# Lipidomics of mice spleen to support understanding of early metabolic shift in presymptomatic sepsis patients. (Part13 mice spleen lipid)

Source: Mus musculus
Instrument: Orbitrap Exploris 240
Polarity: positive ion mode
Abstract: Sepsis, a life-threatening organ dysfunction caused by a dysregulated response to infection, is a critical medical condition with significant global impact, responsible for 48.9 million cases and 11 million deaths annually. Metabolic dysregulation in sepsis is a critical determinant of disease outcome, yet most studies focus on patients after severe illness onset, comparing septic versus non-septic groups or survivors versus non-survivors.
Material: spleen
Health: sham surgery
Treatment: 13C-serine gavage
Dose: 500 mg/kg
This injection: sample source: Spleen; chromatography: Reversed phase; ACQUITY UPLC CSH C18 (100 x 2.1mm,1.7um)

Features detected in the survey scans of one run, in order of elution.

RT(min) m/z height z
7.63 816.622 6.5e5 -
7.63 811.541 6.1e5 2
7.63 1148.337 5.6e5 2
7.63 759.222 5.5e5 -
7.63 915.541 3.9e5 -
7.64 842.522 1.8e6 1
7.64 777.541 1.2e6 2
7.64 763.585 6.9e5 -
7.64 725.165 6.6e5 -
7.64 865.530 6.6e5 -
7.64 987.221 3.8e5 1
7.65 781.055 1.6e6 -
7.65 1182.830 1.3e6 2
7.65 769.556 1.2e6 2
7.65 910.511 8.1e5 -
7.65 833.293 7.9e5 1
7.65 831.656 6.0e5 -
7.65 1156.322 4.9e5 2
7.65 1190.820 4.5e5 -
7.65 482.405 3.7e5 -
7.66 783.186 2.0e6 -
7.66 822.278 7.1e5 1
7.66 832.295 6.3e5 -
7.66 711.205 5.6e5 1
7.66 849.546 5.4e5 -
7.66 860.541 4.1e5 -
7.66 579.105 3.8e5 -
7.66 750.542 3.0e5 -
7.67 797.162 3.2e6 1
7.67 780.588 1.2e6 -
7.67 758.222 6.6e5 -
7.67 863.285 6.2e5 -
7.67 914.528 4.8e5 -
7.67 726.163 4.4e5 -
7.67 845.529 3.5e5 -
7.68 803.249 8.1e5 -
7.68 802.246 8.1e5 -
7.68 791.248 4.9e5 -
7.68 747.258 4.5e5 -
7.69 781.187 2.8e6 1
7.69 784.186 1.0e6 1
7.69 224.128 1.0e6 -
7.69 667.177 3.8e5 -
7.69 463.741 3.4e5 -
7.70 552.499 1.6e6 1
7.70 690.508 5.3e5 1
7.70 790.249 5.0e5 -
7.71 744.258 1.6e6 -
7.71 597.557 4.0e5 -
7.71 832.586 3.0e5 -
7.72 574.481 8.1e5 1
7.72 590.454 3.0e5 -
7.77 625.588 6.5e5 1
7.77 710.511 4.4e5 -
7.77 724.528 4.4e5 1
7.79 714.251 4.5e5 1
7.80 955.756 5.5e5 1
7.81 687.219 1.2e6 -
7.81 355.070 4.7e5 -
7.82 728.266 4.0e6 1
7.82 688.217 9.2e5 1
7.82 445.120 7.4e5 1
7.82 816.595 7.3e5 -
7.82 721.163 4.4e5 1
7.82 704.559 4.0e5 1
7.82 716.249 3.2e5 -
7.82 971.732 3.0e5 1
7.83 717.590 1.6e6 1
7.83 742.283 1.0e6 1
7.83 821.588 8.7e5 1
7.83 856.227 8.4e5 -
7.83 950.802 5.3e5 1
7.83 875.158 3.7e5 -
7.83 371.241 3.6e5 -
7.84 908.293 1.4e6 1
7.84 593.158 1.0e6 1
7.84 894.276 8.7e5 1
7.84 857.186 4.5e5 1
7.85 880.261 2.3e6 1
7.85 912.198 1.2e6 1
7.85 816.549 7.3e5 1
7.85 940.227 6.2e5 -
7.85 941.229 6.0e5 1
7.85 868.539 4.6e5 1
7.85 818.194 4.4e5 -
7.85 817.192 3.0e5 -
7.86 852.229 4.0e6 1
7.86 789.547 3.0e6 -
7.86 820.585 1.7e6 -
7.86 968.258 5.5e5 1
7.86 873.162 4.6e5 -
7.86 810.524 3.9e5 1
7.86 778.473 3.8e5 1
7.86 817.597 3.8e5 -
7.86 872.556 3.2e5 1
7.86 730.574 3.1e5 -
7.88 822.541 1.6e6 1
7.88 762.504 1.3e6 1
7.88 856.584 1.1e6 1
7.88 762.603 5.5e5 1
